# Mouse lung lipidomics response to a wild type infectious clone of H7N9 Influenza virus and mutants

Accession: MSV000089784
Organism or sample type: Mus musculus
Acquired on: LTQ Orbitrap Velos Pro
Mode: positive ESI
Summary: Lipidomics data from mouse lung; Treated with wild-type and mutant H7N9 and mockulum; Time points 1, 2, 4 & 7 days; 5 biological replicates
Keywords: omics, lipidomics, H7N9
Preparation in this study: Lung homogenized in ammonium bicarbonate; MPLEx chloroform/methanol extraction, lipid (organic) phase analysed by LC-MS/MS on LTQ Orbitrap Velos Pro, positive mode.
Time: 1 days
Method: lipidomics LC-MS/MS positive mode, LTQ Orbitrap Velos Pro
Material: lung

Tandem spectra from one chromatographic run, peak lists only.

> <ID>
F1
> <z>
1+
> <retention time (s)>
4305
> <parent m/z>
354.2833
Mass  Rel. Int.
103.0815  100
175.0766  72
337.2463  30
336.3927  7
$$$$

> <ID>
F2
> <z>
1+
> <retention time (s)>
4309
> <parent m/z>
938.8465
Mass  Rel. Int.
921.0397  100
921.9436  63
654.7841  46
653.6880  34
655.8109  34
656.6677  19
630.7758  15
681.6797  13
879.0006  11
903.0656  10
682.8239  9
629.6619  8
631.8140  7
652.5435  7
919.9863  7
627.5956  7
658.7261  7
544.7130  6
625.7084  6
605.5895  6
626.8121  6
593.8210  6
881.0562  6
563.6323  5
850.9871  5
489.2830  5
640.5734  5
798.3336  5
572.5385  4
857.7983  4
903.9487  4
877.8059  4
641.9238  4
607.7573  4
618.6001  4
574.6858  4
$$$$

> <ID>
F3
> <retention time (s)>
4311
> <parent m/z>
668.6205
Mass  Rel. Int.
370.3923  100
371.4090  69
369.3938  43
650.5404  17
651.6866  15
623.5485  7
283.2842  6
610.2052  4
605.6159  3
608.9308  3
310.7429  3
538.4825  2
$$$$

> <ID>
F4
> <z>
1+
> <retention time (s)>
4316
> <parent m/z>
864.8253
Mass  Rel. Int.
563.5809  100
565.5466  56
591.6065  45
577.5363  44
537.5417  40
847.8469  30
564.5598  27
846.9918  19
579.5394  12
590.6758  12
605.6881  8
819.7979  8
846.1885  6
549.6097  5
551.5684  4
829.6204  4
593.5985  3
589.8201  3
805.7047  3
578.5983  3
804.7675  3
604.5876  3
832.5675  2
566.4655  2
679.6606  2
783.8549  2
$$$$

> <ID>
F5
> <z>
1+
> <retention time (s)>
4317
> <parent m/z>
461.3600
Mass  Rel. Int.
289.1535  100
303.1432  96
141.0621  72
155.1082  65
307.2312  47
321.1860  40
99.0893  38
85.0999  32
443.3609  22
149.0031  16
113.1448  6
444.4191  5
387.2546  4
405.3561  4
167.0721  4
401.3642  2
$$$$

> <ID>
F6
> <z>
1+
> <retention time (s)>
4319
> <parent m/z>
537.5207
Mass  Rel. Int.
520.0258  100
281.1998  63
504.1615  33
297.3149  22
225.1830  19
282.0584  15
263.2553  14
155.1457  12
520.9089  9
127.1134  8
141.0905  8
169.1417  7
239.2386  6
477.5365  5
503.3691  3
257.2668  3
123.1292  2
309.3722  2
479.2993  2
518.8536  2
$$$$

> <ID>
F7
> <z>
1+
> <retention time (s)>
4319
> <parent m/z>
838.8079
Mass  Rel. Int.
565.5637  100
779.7198  94
537.5274  56
821.8240  53
564.5955  44
538.6185  43
551.6133  36
778.6675  32
539.5953  31
653.5921  30
791.6484  24
820.8578  21
761.5394  17
563.6439  17
780.7080  16
579.6497  12
566.5208  7
552.5894  7
593.7413  6
819.9963  6
578.6680  6
803.9460  4
781.6442  4
655.6479  3
757.8108  3
762.5760  3
775.7855  3
519.5335  3
651.5295  3
523.4746  3
697.7133  2
553.6556  2
632.5785  2
325.1348  2
652.7190  2
649.5983  2
$$$$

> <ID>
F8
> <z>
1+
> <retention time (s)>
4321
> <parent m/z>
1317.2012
Mass  Rel. Int.
1298.5031  100
1299.4890  94
1229.4064  34
1191.4396  30
1261.3107  29
1046.9819  24
1124.9927  23
745.7203  22
1271.3380  22
951.8374  21
833.9033  20
1281.2853  19
1196.1833  18
1239.2220  16
990.9834  16
1259.1915  16
1262.5741  15
1279.6034  15
676.6439  14
908.0558  14
1192.2937  14
1143.4688  14
782.6388  14
997.7388  14
1146.1710  13
1272.3564  13
1260.3792  13
545.7040  12
672.6807  11
1061.8248  11
770.0508  10
1111.2435  10
652.5607  10
726.5657  9
1227.3668  9
1089.1317  9
$$$$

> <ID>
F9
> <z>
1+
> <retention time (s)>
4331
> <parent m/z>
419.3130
Mass  Rel. Int.
275.0713  100
127.0283  58
293.1126  24
401.3383  20
85.0886  17
148.9512  10
261.0435  9
289.0429  6
141.1876  5
402.3250  5
113.1385  4
363.1952  3
383.2248  3
359.1188  2
279.0846  2
307.2485  2
361.2656  2
$$$$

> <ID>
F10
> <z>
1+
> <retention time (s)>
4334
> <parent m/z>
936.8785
Mass  Rel. Int.
635.6569  100
636.6661  92
634.7808  87
607.6663  66
919.9766  61
608.6411  56
637.7008  53
606.6216  44
633.7739  40
918.9601  35
662.7331  31
609.7036  30
663.7317  25
661.7623  23
605.6272  19
580.6169  15
632.8869  12
901.9954  12
579.6932  10
578.7046  10
652.7631  6
638.7449  6
581.7309  6
604.6870  6
660.8583  6
876.7886  5
655.7533  5
664.8983  5
621.7831  4
895.2036  4
495.4889  4
855.8955  4
880.7351  4
651.8441  4
680.3849  3
744.3728  3
$$$$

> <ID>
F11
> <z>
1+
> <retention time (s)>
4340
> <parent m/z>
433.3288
Mass  Rel. Int.
289.1177  100
275.1013  86
141.0629  63
127.0727  59
293.1844  32
85.0959  29
307.2516  25
320.9488  24
322.9248  19
148.9734  16
99.0905  15
415.4359  14
414.4091  4
416.3142  4
319.0602  3
210.9677  3
375.3783  2
167.0936  2
$$$$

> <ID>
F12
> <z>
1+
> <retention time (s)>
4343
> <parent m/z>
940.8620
Mass  Rel. Int.
922.9554  100
923.9490  27
656.7349  15
880.9178  14
905.1781  11
658.5753  11
882.9379  9
684.7597  9
627.6552  8
655.6364  8
657.6992  7
600.7877  7
642.7987  6
641.9472  6
612.8729  6
896.2852  6
654.6838  6
629.6051  5
852.9104  5
896.9882  5
683.7067  5
601.8165  4
628.5663  4
924.8029  4
895.0706  4
913.1028  4
660.7319  4
909.9513  4
842.8561  3
759.0211  3
744.9572  3
625.9019  3
912.2976  3
837.3271  3
682.6436  3
538.5113  3
$$$$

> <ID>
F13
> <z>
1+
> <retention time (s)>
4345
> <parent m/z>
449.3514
Mass  Rel. Int.
290.1223  100
291.1108  97
141.0680  75
431.3972  68
142.0795  56
308.1614  35
289.1634  35
309.1608  31
85.1070  25
143.0989  14
86.1153  13
100.0807  11
430.7025  11
389.3248  10
432.3228  9
413.3953  8
307.1989  7
391.3113  7
148.9690  7
433.1859  7
149.9415  5
404.1261  5
403.1330  5
405.4686  4
361.3776  4
150.9962  3
375.4585  3
349.3125  2
393.3065  2
122.9990  2
179.1446  2
373.2962  2
$$$$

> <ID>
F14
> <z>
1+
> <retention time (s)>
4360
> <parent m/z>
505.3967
Mass  Rel. Int.
487.4627  100
460.3541  21
488.3833  20
445.3613  14
469.5632  12
447.5088  10
497.0632  8
442.4439  7
459.5023  6
252.9933  6
486.5687  6
417.3081  6
347.2668  5
462.5182  5
448.5013  4
363.4110  4
421.3638  4
489.4373  4
461.4547  4
235.1188  4
283.0790  4
446.3340  4
239.1614  3
282.0624  3
269.2094  3
201.1444  3
177.0738  3
295.0806  3
136.8722  3
424.1861  3
343.3118  3
470.4322  3
217.1894  3
393.3134  3
247.3092  3
365.2418  3
$$$$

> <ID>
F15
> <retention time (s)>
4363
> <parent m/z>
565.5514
Mass  Rel. Int.
547.4972  100
281.2713  46
309.2658  45
371.1200  39
548.5306  38
505.3481  23
225.1793  19
297.2953  18
253.3116  18
291.3417  17
529.5269  17
155.1305  16
169.1987  13
183.0980  12
507.4384  12
325.3788  11
197.1214  9
282.2531  9
127.0562  9
347.2190  7
263.2791  6
141.0035  6
506.5318  6
433.4017  5
451.4929  5
327.3759  5
113.0440  5
165.1814  5
493.7383  5
501.6617  5
123.1080  5
491.4329  5
435.3516  5
503.5060  4
417.3026  4
346.2558  4
$$$$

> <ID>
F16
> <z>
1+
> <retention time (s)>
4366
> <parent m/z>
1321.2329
Mass  Rel. Int.
1303.4708  100
1302.6276  41
1261.5079  28
1286.4058  26
1259.2977  19
1291.8804  19
1285.5137  16
1247.3308  14
1221.5938  12
1304.4198  11
1278.4567  10
1207.5101  10
1161.0479  9
1232.6417  9
1262.4791  9
1189.7653  9
1275.4792  8
1277.3118  8
1175.0868  7
1067.4910  7
1113.0669  7
1018.1163  7
701.5857  7
926.8951  7
1265.1447  6
1284.4254  6
1222.5568  6
1245.1785  5
1264.3374  5
1059.9792  5
789.8629  5
1081.5836  5
842.8798  5
603.5117  5
986.7863  5
1273.2323  5
$$$$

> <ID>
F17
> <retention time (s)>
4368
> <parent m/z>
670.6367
Mass  Rel. Int.
652.6182  100
653.6394  57
612.5526  20
610.4681  18
635.4895  17
371.4376  14
607.5710  12
589.6204  11
397.4671  10
369.4151  10
383.3393  10
582.4235  10
555.4650  9
634.5676  8
625.6846  7
483.4381  7
571.3501  7
481.5808  7
611.5253  7
179.1494  7
650.3828  6
597.5889  6
613.5481  6
553.6204  6
551.6635  6
654.5897  6
539.4568  6
572.4139  6
297.2074  6
453.5347  6
661.3947  6
277.2271  6
482.4602  5
592.4036  5
427.2615  5
517.6889  5
$$$$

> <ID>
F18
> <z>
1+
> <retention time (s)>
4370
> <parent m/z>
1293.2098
Mass  Rel. Int.
1275.5140  100
1042.0125  32
1233.4124  32
1257.4247  17
1274.3486  13
1039.8668  13
1249.3883  11
413.4359  11
1040.6100  10
1219.3877  10
1276.5610  10
1248.6344  10
1082.0986  10
809.8102  9
1232.5941  7
668.7228  7
1205.5166  7
627.8140  6
1096.2467  6
1123.8934  6
992.1555  5
1148.8718  5
1181.4827  5
1036.2112  5
1258.3727  5
1251.4443  5
1196.1185  5
1098.0323  4
1237.5480  4
1063.2706  4
1206.6073  4
1234.3990  4
878.1223  4
889.0649  4
1052.2919  4
830.4338  4
$$$$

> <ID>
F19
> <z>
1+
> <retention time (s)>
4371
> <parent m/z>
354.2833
Mass  Rel. Int.
103.1131  100
175.1126  71
337.2885  30
$$$$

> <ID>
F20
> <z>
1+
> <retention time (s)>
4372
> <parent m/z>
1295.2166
Mass  Rel. Int.
1042.8302  100
1043.9359  88
1277.5341  88
1040.9257  86
1276.6154  46
1235.5153  45
1042.0046  34
1278.5292  32
1234.7058  26
1250.6096  22
1083.9606  22
1233.3090  22
789.6376  20
1232.3561  20
1219.3120  20
1221.2607  17
1137.3296  15
1265.2224  14
1082.9351  14
752.9116  13
1177.4547  13
1206.4956  13
966.9401  12
1082.0142  12
1209.4590  12
1111.3005  11
728.1837  11
1019.5591  11
769.7997  11
1211.1392  11
684.8655  11
1217.3167  10
542.9098  10
790.7244  10
1116.7214  10
1078.3298  10
$$$$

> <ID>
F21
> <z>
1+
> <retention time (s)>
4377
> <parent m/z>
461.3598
Mass  Rel. Int.
289.0432  100
303.1064  79
141.0454  60
155.0480  51
307.2267  40
99.1053  30
321.1771  26
85.0850  24
443.3734  21
149.0269  11
113.1306  6
405.2981  5
255.0968  3
301.9858  3
166.9602  3
442.4364  2
387.2225  2
444.3606  2
$$$$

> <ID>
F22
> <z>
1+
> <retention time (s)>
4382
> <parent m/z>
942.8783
Mass  Rel. Int.
925.0426  100
926.0217  30
882.9703  17
907.2057  12
897.1230  10
898.9413  10
897.9293  9
883.9047  9
866.9814  8
686.7177  8
908.0566  8
754.6991  6
685.7355  6
614.6747  6
885.2606  6
880.8955  5
574.9407  5
658.6213  5
913.0433  5
726.6903  5
772.8064  5
857.1317  5
643.6189  5
632.6791  5
864.9497  5
732.8984  4
840.7788  4
556.3182  4
869.9838  4
517.3579  4
475.4375  4
698.3931  4
911.1056  4
753.4160  4
914.9591  4
689.3925  4
$$$$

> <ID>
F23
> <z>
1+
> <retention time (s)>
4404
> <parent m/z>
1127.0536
Mass  Rel. Int.
1109.4327  100
1110.3066  83
1108.5338  70
1067.2313  23
1069.1184  16
1090.9580  15
1092.2234  13
1081.2289  10
1074.3212  10
1082.2803  10
778.2195  9
1028.1812  9
1111.4034  9
1064.1141  9
627.6440  8
933.2686  8
517.6684  7
941.2207  7
689.7205  7
1025.1937  7
681.7603  7
1022.1545  7
590.7780  7
757.7252  7
983.1245  6
940.1836  6
900.9183  6
1075.6844  6
932.0240  6
826.6240  6
899.9409  5
799.5551  5
749.4485  5
1055.3888  5
395.4545  5
971.0214  5
$$$$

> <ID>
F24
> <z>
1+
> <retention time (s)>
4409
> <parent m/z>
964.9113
Mass  Rel. Int.
691.7427  100
578.6213  78
690.7524  77
665.7488  73
579.6250  69
664.7532  57
663.7236  36
577.5934  31
947.9717  28
946.9314  21
662.7571  18
606.6488  16
689.7828  16
607.7244  13
551.6595  7
693.8080  6
692.7786  5
661.7815  5
550.6582  5
634.6527  3
605.6655  3
552.7036  3
580.6461  3
635.7408  2
904.8732  2
718.7220  2
719.8851  2
$$$$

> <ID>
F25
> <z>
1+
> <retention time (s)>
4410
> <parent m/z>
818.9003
Mass  Rel. Int.
184.0723  100
156.1375  14
185.0759  9
818.9120  3
186.0768  3
124.9993  3
$$$$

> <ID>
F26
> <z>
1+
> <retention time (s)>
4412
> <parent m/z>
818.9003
Mass  Rel. Int.
801.9026  100
800.9646  48
183.9856  48
663.5411  23
547.5402  10
758.7664  9
633.6359  9
799.9443  6
783.8447  6
782.7419  6
521.6071  5
773.9103  4
802.8035  4
185.0748  4
775.3531  4
759.7139  4
761.5675  3
662.8577  3
573.6088  3
591.3636  3
788.6464  3
563.7572  3
701.8201  3
687.5756  3
575.5395  2
601.5466  2
765.8495  2
186.1070  2
587.5833  2
$$$$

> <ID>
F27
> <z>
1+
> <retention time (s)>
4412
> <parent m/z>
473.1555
Mass  Rel. Int.
195.0348  100
237.0816  36
116.9675  21
417.2168  9
103.0750  7
361.1560  5
100.1116  3
$$$$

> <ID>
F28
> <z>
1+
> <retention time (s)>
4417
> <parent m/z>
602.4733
Mass  Rel. Int.
584.3561  100
585.4966  47
156.1214  27
544.2256  16
542.4287  12
528.5314  11
567.4393  9
539.4577  9
527.4218  8
555.4407  8
514.5763  7
525.4279  7
319.3572  6
503.3681  6
560.4016  6
557.5360  6
566.5693  6
142.1854  6
521.4434  5
265.2936  5
447.4570  5
189.1647  5
568.5716  5
526.3996  5
467.3472  4
343.2578  4
483.4546  4
175.1358  4
308.3713  4
295.3080  4
593.8441  4
540.6121  4
363.3654  4
165.1333  4
472.4232  4
205.2123  4
$$$$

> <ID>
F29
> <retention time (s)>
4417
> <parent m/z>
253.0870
Mass  Rel. Int.
168.9831  100
108.9260  91
132.9622  24
126.9365  17
211.0295  12
100.1118  11
116.9676  10
150.9727  5
195.0346  5
109.1008  5
149.1317  5
95.0851  4
195.0997  4
217.1573  4
123.0800  4
177.1265  4
211.1536  3
123.1161  3
121.1006  3
235.1626  3
150.9549  3
137.0955  3
90.9155  3
97.0641  2
235.1445  2
113.0592  2
235.1831  2
193.1577  2
193.0015  2
197.1173  2
151.1112  2
193.1311  2
107.0853  2
125.0952  2
$$$$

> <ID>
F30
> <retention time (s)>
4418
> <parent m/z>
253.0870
Mass  Rel. Int.
210.9578  100
235.1320  58
193.1751  18
217.2205  15
195.0256  15
169.0514  10
236.1297  5
151.0495  5
207.1168  5
197.0910  4
123.1206  3
179.0825  3
177.0742  3
111.1193  3
125.0392  3
189.1153  2
211.8905  2
165.2155  2
141.1146  2
109.1436  2
$$$$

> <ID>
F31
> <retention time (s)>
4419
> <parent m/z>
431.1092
Mass  Rel. Int.
98.9838  100
208.9518  37
210.9490  19
361.0246  7
320.9179  7
343.0138  5
100.1116  3
318.9199  3
316.9239  3
$$$$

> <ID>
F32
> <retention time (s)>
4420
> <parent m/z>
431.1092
Mass  Rel. Int.
237.0614  100
320.9452  66
318.9506  33
413.3784  26
343.0683  12
209.0358  9
412.3990  8
237.7519  7
371.0647  7
211.0131  5
125.0906  4
341.0236  4
373.3160  3
320.0638  3
195.1151  3
386.3260  3
414.2823  3
289.0684  3
367.2617  3
100.0863  3
385.3356  2
342.0876  2
322.0035  2
395.3131  2
368.2914  2
$$$$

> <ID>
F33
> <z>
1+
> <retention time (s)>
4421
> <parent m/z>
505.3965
Mass  Rel. Int.
487.4662  100
488.3484  22
460.4426  17
447.2013  13
445.4874  12
469.5612  11
417.3414  8
429.4906  6
195.1049  6
461.3699  6
393.2541  5
251.2229  5
477.5072  4
497.0785  4
391.4263  4
363.4129  4
470.4713  4
462.5497  4
209.2169  3
405.2978  3
441.4883  3
281.0155  3
293.2187  3
428.3700  3
305.3383  3
193.2061  3
411.3929  3
297.3358  3
442.4272  3
388.4364  3
319.3060  3
415.2844  3
174.2083  2
341.8725  2
449.3979  2
375.3212  2
$$$$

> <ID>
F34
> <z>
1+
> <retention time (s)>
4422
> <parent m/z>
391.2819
Mass  Rel. Int.
279.1472  100
148.9945  93
113.0993  31
166.9848  23
261.1304  18
373.2806  13
71.1012  11
233.0636  3
278.3145  3
$$$$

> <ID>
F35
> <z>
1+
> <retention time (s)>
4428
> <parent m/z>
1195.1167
Mass  Rel. Int.
1178.2946  100
1177.3501  23
1176.3359  12
545.4572  10
1096.0514  10
1022.1284  9
475.4348  6
341.2999  5
449.4694  5
749.9314  5
347.3492  5
531.7258  4
1159.5139  4
681.7780  4
503.5284  4
409.4115  4
463.5313  4
415.4382  4
557.5862  3
817.8411  3
393.2921  3
613.7141  3
1134.3632  3
551.7116  3
577.6229  3
339.3279  3
872.0336  3
517.5608  3
483.3650  3
653.6626  3
781.7584  3
1135.4736  3
1093.7372  3
1078.5297  3
823.9220  3
395.3342  3
$$$$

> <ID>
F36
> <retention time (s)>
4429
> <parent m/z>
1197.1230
Mass  Rel. Int.
1180.2457  100
1179.2797  71
1178.2842  22
941.0142  7
1097.0775  6
546.5480  6
327.2930  5
1123.2545  5
987.6602  5
1023.1155  5
612.5759  4
1161.1815  4
1024.1469  4
905.3038  4
1137.3369  4
271.2898  4
1098.1925  4
516.5656  4
689.7084  4
1029.1442  4
614.7302  4
893.9205  4
341.2665  4
1160.3859  4
409.4730  4
436.4129  4
1125.3638  3
496.7262  3
804.7794  3
646.7244  3
523.2725  3
1121.4873  3
954.2991  3
601.5833  3
695.8229  3
752.0232  3
$$$$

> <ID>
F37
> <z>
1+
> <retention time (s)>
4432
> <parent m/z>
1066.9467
Mass  Rel. Int.
1049.2189  100
1050.0886  91
1048.3770  38
745.8651  24
1031.2128  18
1007.1594  15
793.9111  14
681.7314  8
1032.2273  8
719.8745  8
1023.3340  8
765.8596  8
717.8145  7
1006.3491  7
1035.2020  7
739.7762  6
997.4088  6
487.5547  6
768.2260  6
815.5649  6
883.0416  6
1039.0125  5
1024.0862  5
737.8693  5
1025.3380  5
597.7299  5
1004.2800  5
295.3153  5
906.9006  5
691.8925  4
743.8461  4
895.1442  4
727.9949  4
939.1506  4
531.3109  4
645.6637  4
$$$$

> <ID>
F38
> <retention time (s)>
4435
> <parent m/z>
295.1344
Mass  Rel. Int.
277.1984  100
237.1391  24
259.2691  13
235.1733  13
278.1801  9
249.1184  8
149.1245  7
221.0356  7
253.1484  6
123.0204  6
276.2442  6
137.0163  5
179.1595  5
267.2822  5
207.1321  4
183.1361  4
211.1595  4
231.1421  4
135.1125  4
159.1163  3
193.0367  3
109.1349  3
195.1504  3
157.0616  3
139.0757  3
177.1369  3
99.1156  3
167.1621  3
217.1899  3
170.7986  3
238.1273  3
169.1680  3
239.1425  3
241.1481  2
181.1513  2
225.1715  2
$$$$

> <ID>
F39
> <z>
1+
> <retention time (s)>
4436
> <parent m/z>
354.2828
Mass  Rel. Int.
103.0544  100
175.0467  71
337.2620  31
335.2848  2
$$$$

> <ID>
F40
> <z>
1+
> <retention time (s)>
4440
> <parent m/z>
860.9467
Mass  Rel. Int.
843.9506  100
842.8619  51
800.7612  10
589.6141  9
575.6965  8
601.6283  7
561.6262  7
844.7224  6
578.5735  6
824.8434  6
604.5895  6
825.8525  5
603.6884  5
802.1841  4
587.6415  4
577.6456  4
801.4528  3
563.4556  3
803.0151  3
786.8567  3
235.1553  3
407.3917  3
222.0093  3
211.2323  2
660.2084  2
576.6217  2
725.7726  2
729.7838  2
253.2534  2
599.6650  2
531.7110  2
828.5848  2
672.7834  2
$$$$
